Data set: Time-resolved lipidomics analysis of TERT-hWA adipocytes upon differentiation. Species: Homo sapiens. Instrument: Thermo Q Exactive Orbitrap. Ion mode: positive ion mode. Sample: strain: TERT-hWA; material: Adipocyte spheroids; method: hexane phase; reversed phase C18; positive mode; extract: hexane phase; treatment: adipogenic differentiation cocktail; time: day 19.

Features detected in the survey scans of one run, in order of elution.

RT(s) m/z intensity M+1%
297 404.8212 2.2e4 -
300 502.3449 1.6e5 -
300 429.4056 1.5e5 -
300 431.3844 1.3e5 -
300 384.3475 1.2e5 -
300 519.3716 4.9e4 -
300 492.8846 3.6e4 -
300 444.3234 3.5e4 -
300 928.5053 3.2e4 -
300 450.3796 2.7e4 -
303 700.5572 8.0e4 -
303 464.1265 7.9e4 -
303 377.2690 4.0e4 -
303 911.5283 3.2e4 -
303 384.2075 2.7e4 -
306 656.5312 6.7e4 -
306 906.5727 3.3e4 -
306 479.3851 3.0e4 -
306 703.5076 3.0e4 -
306 343.2842 2.5e4 -
306 253.2161 2.4e4 -
308 356.2795 1.1e5 -
308 927.5022 6.0e4 -
308 491.3118 4.0e4 -
308 339.2877 4.0e4 -
308 326.3054 3.4e4 -
308 385.3509 3.4e4 -
308 299.2583 2.9e4 -
311 317.3051 1.1e5 -
311 362.3629 8.0e4 -
311 637.4687 6.0e4 80
311 659.4818 5.8e4 85
311 681.4951 5.6e4 60
311 347.3159 3.2e4 -
311 283.8399 2.5e4 -
311 280.2484 2.3e4 -
311 281.1651 2.3e4 -
311 271.1154 2.2e4 -
314 572.4323 8.8e4 -
314 612.5047 6.8e4 -
314 292.8636 4.3e4 -
314 340.3939 4.1e4 -
314 379.2821 3.2e4 -
314 284.2069 2.3e4 -
316 508.8574 4.5e4 -
316 295.9568 2.9e4 -
316 399.2664 2.9e4 -
319 615.4556 7.8e4 79
319 568.4787 7.3e4 -
319 406.3523 4.1e4 -
319 291.8715 2.9e4 -
319 566.8152 2.7e4 -
319 585.4769 2.7e4 -
322 634.4470 2.8e5 -
322 310.3104 1.8e5 -
322 357.3000 2.8e4 -
325 328.3210 1.1e5 -
325 524.4522 8.1e4 -
325 593.4424 7.5e4 77
325 571.4295 7.2e4 -
325 269.1747 3.1e4 -
325 528.7711 2.7e4 -
327 549.4165 7.4e4 -
327 436.3666 6.7e4 -
327 265.1798 2.9e4 -
327 320.2068 2.8e4 -
330 274.1649 3.0e4 -
330 259.1232 2.7e4 -
333 290.8667 1.2e5 -
333 480.4260 1.1e5 -
333 527.4034 7.4e4 65
333 478.3529 5.2e4 -
333 507.3689 5.0e4 -
333 481.2545 4.5e4 -
333 552.3534 4.2e4 -
333 798.5918 3.6e4 -
333 505.8913 3.6e4 -
333 552.7881 3.3e4 -
333 408.9188 3.3e4 -
333 370.1286 2.7e4 -
333 818.7803 2.6e4 -
333 770.8517 2.5e4 -
333 694.8320 2.3e4 -
336 450.3580 1.8e5 30
336 436.3739 1.0e5 -
336 391.3109 9.2e4 -
336 871.5612 5.5e4 -
336 549.9184 4.6e4 -
336 261.1485 4.2e4 -
336 391.2504 3.6e4 -
336 436.3027 3.6e4 -
336 502.4106 3.1e4 -
336 280.1753 2.9e4 -
336 276.2171 2.8e4 -
336 408.3323 2.3e4 -
338 362.3265 3.8e4 -
338 332.2066 3.7e4 -
338 256.8505 3.4e4 -
338 350.8220 3.3e4 -
338 392.7956 3.3e4 -
338 432.2804 3.1e4 -
338 262.2531 2.9e4 -
341 562.3660 3.0e5 39
341 591.4008 2.1e5 31
341 300.8955 1.3e5 -
341 436.3997 1.2e5 -
341 440.8696 6.4e4 -
341 483.3766 6.2e4 -
341 334.8370 5.4e4 -
341 276.1193 5.1e4 -
341 505.3902 4.4e4 -
341 284.2069 3.4e4 -
341 330.2637 2.7e4 -
344 458.4204 2.8e5 -
344 301.2372 1.7e5 -
344 434.3241 1.2e5 -
344 851.5920 1.2e5 -
344 372.8821 6.5e4 -
344 504.8602 5.2e4 -
344 630.8045 4.5e4 -
344 373.1396 4.3e4 -
344 556.1738 4.1e4 -
344 596.7583 3.3e4 -
344 421.3717 3.2e4 -
344 319.2843 2.7e4 -
347 470.3634 1.3e5 -
347 425.3055 1.3e5 -
347 490.3450 1.3e5 -
347 461.3090 5.4e4 -
347 298.3106 4.7e4 -
347 311.2944 3.2e4 -
347 360.8506 3.1e4 -
347 375.8441 3.0e4 -
349 291.8716 3.8e4 -
349 280.0968 2.9e4 -
349 288.2535 2.7e4 -
352 405.3003 7.6e4 -
352 1131.6169 5.2e4 69
352 568.3248 5.0e4 -
352 646.4599 3.6e4 -
352 541.4506 3.5e4 -
352 316.2484 3.0e4 -
355 332.8400 4.9e4 -
355 1103.6237 4.9e4 -
355 436.3176 3.2e4 -
355 385.2350 2.8e4 -
357 543.1004 1.3e5 -
357 371.1013 1.2e5 -
357 518.3764 9.3e4 38
357 420.3686 8.2e4 -
357 478.4101 4.9e4 -
357 427.2824 4.7e4 -
357 294.2276 2.8e4 -
360 567.3214 1.4e5 -
360 506.2097 1.2e5 -
360 287.1544 2.8e4 -
360 283.1905 2.5e4 -
360 304.2122 2.4e4 -
363 955.5697 9.8e4 66
363 583.2953 4.5e4 -
363 373.0696 3.2e4 -
365 497.2586 2.9e5 29
365 519.3600 1.9e5 34
365 368.8830 1.0e5 -
365 522.3113 9.1e4 36
365 462.1468 3.9e4 -
365 699.7965 2.7e4 -
368 560.4231 2.7e5 38
368 546.4075 1.4e5 42
368 532.3920 1.2e5 35
368 364.3574 9.4e4 -
368 491.3489 4.0e4 -
368 504.3994 3.4e4 -
368 376.3421 3.3e4 -
368 314.3055 2.5e4 -
371 983.5654 2.4e5 65
371 962.6345 1.6e5 60
371 967.5911 1.2e5 56
371 482.3247 3.5e4 -
371 328.2483 2.5e4 -
371 822.4815 2.4e4 -
374 476.3522 2.4e5 34
374 990.6670 8.4e4 63
374 494.8304 5.7e4 -
376 831.5747 3.9e4 -
376 362.2166 2.6e4 -
376 439.8721 2.4e4 -
379 368.4253 2.2e5 26
379 578.4210 7.2e4 55
379 740.7655 2.9e4 -
379 335.2214 2.8e4 -
382 508.1890 2.4e4 -
382 596.7584 2.3e4 -
384 661.4654 8.2e4 42
384 656.5099 7.2e4 -
384 684.5400 5.9e4 -
384 269.1748 2.5e4 -
387 426.8420 7.0e4 -
387 596.5101 4.0e4 -
387 399.3472 3.2e4 -
387 407.3341 2.2e4 -
389 442.3318 3.0e5 36
389 590.4336 2.8e5 42
389 470.3635 2.5e5 37
389 576.4182 2.2e5 -
389 535.3995 3.4e4 -
389 271.1154 2.9e4 -
392 541.2849 2.4e5 -
392 425.3054 1.8e5 -
392 534.3713 1.4e5 -
392 495.3950 1.0e5 -
392 488.2930 9.4e4 -
392 631.8093 3.7e4 -
392 528.7712 2.7e4 -
392 418.8100 2.4e4 -
392 432.2808 2.4e4 -
392 266.8496 2.4e4 -
395 476.3735 4.9e4 -
395 431.3162 4.1e4 -
395 552.4835 4.0e4 -
395 552.7890 2.7e4 -
395 283.2258 2.5e4 -
395 283.1904 2.3e4 -
397 422.3426 8.3e4 -
397 467.4001 7.3e4 -
397 453.2993 3.4e4 -
397 253.2160 2.6e4 -
397 406.7852 2.3e4 -
400 404.3314 1.6e5 -
400 596.2236 9.2e4 -
400 256.8507 3.0e4 -
400 384.2080 2.9e4 -
400 478.3537 2.2e4 -
403 357.3839 2.8e4 -
403 421.8888 2.3e4 -
403 620.7763 2.3e4 -
405 326.3419 1.6e5 22
405 508.4575 5.3e4 -
405 429.2613 3.2e4 -
405 285.1311 2.2e4 -
408 600.4864 7.3e4 -
408 304.2121 2.8e4 -
411 493.3505 1.1e5 34
411 577.4077 8.3e4 -
411 572.4523 8.2e4 -
411 441.7881 3.2e4 -
411 335.2211 3.2e4 -
411 269.1362 2.9e4 -
411 709.8251 2.8e4 -
411 497.8306 2.4e4 -
411 385.2350 2.2e4 -
413 488.3951 1.5e5 36
413 496.3402 2.9e4 -
416 516.4265 1.5e5 28
416 464.4311 6.9e4 -
416 446.3353 4.5e4 -
416 509.3252 4.3e4 -
416 407.3338 2.4e4 -
419 483.2882 3.8e4 -
419 484.8013 3.6e4 -
419 352.2332 3.5e4 -
419 302.2326 3.2e4 -
419 252.9973 3.0e4 -
419 414.3127 2.8e4 -
419 284.2222 2.7e4 -
419 282.1914 2.3e4 -
421 402.8247 7.3e4 -
421 672.1307 6.7e4 64
421 759.5023 3.1e4 -
424 580.2284 2.3e5 53
424 490.3893 1.5e5 32
424 445.3316 1.4e5 -
424 467.3137 1.1e5 37
424 340.3575 8.7e4 -
424 376.0602 8.0e4 -
424 288.2536 2.4e4 -
427 687.4150 2.1e5 -
427 901.6524 8.6e4 -
427 371.1012 6.6e4 -
427 375.0665 3.1e4 -
429 1159.6851 1.7e5 70
429 1138.7562 1.3e5 76
429 420.4052 1.1e5 -
429 564.3671 8.8e4 -
429 1143.7126 5.3e4 -
429 604.7905 5.1e4 -
429 444.2874 4.3e4 -
429 346.0094 3.2e4 -
429 362.2168 3.0e4 -
429 400.9036 2.8e4 -
432 432.3264 2.0e5 -
432 448.4002 4.8e4 -
432 359.8590 4.3e4 -
435 534.4160 7.5e4 -
435 902.6560 4.8e4 -
435 606.7875 4.7e4 -
435 529.3874 4.4e4 -
435 742.7622 3.3e4 -
437 358.2507 2.7e5 -
437 931.6431 1.9e5 66
437 514.8754 5.4e4 -
437 887.6381 4.9e4 -
437 447.3891 4.7e4 -
437 332.9156 3.7e4 -
437 580.4577 3.3e4 -
437 286.2743 3.3e4 -
440 694.4596 2.1e5 -
440 666.4285 1.8e5 -
440 492.3754 1.2e5 -
440 537.3172 7.7e4 -
440 492.4633 7.5e4 -
440 603.4237 5.5e4 -
440 349.2373 5.3e4 -
440 492.3570 5.1e4 -
440 747.4810 4.9e4 -
440 393.2874 4.3e4 -
440 429.8437 3.8e4 -
440 422.2903 3.6e4 -
440 280.1753 3.4e4 -
440 278.2692 3.0e4 -
440 324.2747 2.9e4 -
443 366.3732 2.8e5 -
443 859.6060 2.0e5 52
443 447.3733 1.1e5 -
443 289.1798 1.0e5 -
443 910.7137 9.4e4 -
443 469.3019 8.4e4 -
443 400.8278 8.0e4 -
443 376.3786 6.1e4 -
443 495.8341 5.1e4 -
443 421.8891 3.2e4 -
443 629.3701 3.0e4 -
443 253.2161 2.9e4 -
445 571.3786 5.0e4 -
445 416.8129 4.7e4 -
445 504.4037 3.4e4 -
445 283.9731 2.9e4 -
445 418.8100 2.8e4 -
445 371.8850 2.7e4 -
445 557.4455 2.7e4 -
448 274.1647 3.1e4 -
451 427.3788 8.8e4 -
451 263.0817 4.5e4 -
451 272.9446 4.2e4 -
451 459.3474 3.7e4 -
451 740.7654 3.6e4 -
451 460.7833 3.4e4 -
451 699.7965 3.0e4 -
451 280.0969 2.9e4 -
454 472.4369 2.0e5 31
454 444.4053 1.5e5 32
454 724.5070 4.3e4 -
456 350.8223 3.0e4 -
456 360.8508 3.0e4 -
456 284.2222 2.6e4 -
459 307.1904 2.8e5 -
459 649.4019 2.4e5 -
459 694.4598 1.2e5 -
459 358.8541 9.0e4 -
459 911.7167 6.7e4 -
459 608.4161 5.2e4 -
459 945.6587 4.7e4 -
459 636.5771 4.4e4 -
459 893.6858 4.1e4 -
459 430.3900 3.7e4 -
462 538.1460 3.3e4 -
462 630.8049 3.2e4 -
462 280.2483 2.8e4 -
462 285.2425 2.7e4 -
462 321.2061 2.5e4 -
464 943.6998 4.9e4 -
464 524.3725 3.2e4 -
464 281.2108 2.6e4 -
467 536.8031 5.7e4 -
467 346.0096 2.4e4 -
469 562.4836 6.8e4 48
469 463.3191 6.3e4 -
469 294.8660 2.9e4 -
469 358.3318 2.8e4 -
469 702.5371 2.7e4 -
469 452.3370 2.4e4 -
469 482.8563 2.3e4 -
472 432.3003 7.2e4 -
472 448.4364 6.1e4 -
472 359.2541 6.0e4 -
472 489.8761 2.5e4 -
472 398.8893 2.3e4 -
475 337.2350 2.8e4 -
475 375.0669 2.8e4 -
478 256.8507 3.6e4 -
478 408.3321 2.5e4 -
480 492.3853 1.5e5 -
480 648.1943 6.4e4 49
480 381.3413 2.5e4 -
483 516.4266 2.8e5 29
483 878.2834 2.2e5 86
483 521.3820 2.0e5 30
483 544.4579 1.9e5 31
483 537.3560 7.4e4 -
483 592.5520 5.4e4 -
